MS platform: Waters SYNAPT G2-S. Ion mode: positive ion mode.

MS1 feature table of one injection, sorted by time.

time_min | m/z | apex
6.75 | 116.972 | 8.1e2
6.75 | 144.982 | 4.9e2
6.75 | 302.078 | 4.8e2
6.75 | 284.058 | 4.8e2
6.75 | 154.990 | 4.4e2
6.75 | 164.128 | 3.6e2
6.75 | 158.040 | 3.2e2
6.75 | 233.076 | 2.9e2
6.75 | 279.865 | 2.4e2
6.75 | 222.959 | 2.4e2
6.75 | 488.741 | 1.8e2
6.76 | 447.765 | 2.2e3
6.76 | 140.068 | 1.8e3
6.76 | 439.252 | 1.7e3
6.76 | 671.382 | 1.5e3
6.76 | 347.185 | 1.2e3
6.76 | 666.427 | 9.6e2
6.76 | 436.774 | 9.5e2
6.76 | 102.013 | 9.5e2
6.76 | 687.356 | 7.1e2
6.76 | 243.031 | 6.6e2
6.76 | 223.169 | 6.2e2
6.76 | 633.339 | 5.4e2
6.76 | 641.327 | 4.8e2
6.76 | 510.253 | 4.4e2
6.76 | 100.957 | 4.2e2
6.76 | 126.956 | 3.9e2
6.76 | 435.217 | 3.1e2
6.76 | 309.166 | 2.2e2
6.79 | 139.988 | 1.8e3
6.79 | 480.242 | 1.6e3
6.79 | 450.274 | 1.4e3
6.79 | 461.265 | 1.4e3
6.79 | 257.136 | 1.1e3
6.79 | 921.523 | 1.1e3
6.79 | 655.349 | 7.0e2
6.79 | 937.497 | 6.9e2
6.79 | 104.009 | 6.0e2
6.79 | 133.086 | 5.7e2
6.79 | 413.265 | 5.4e2
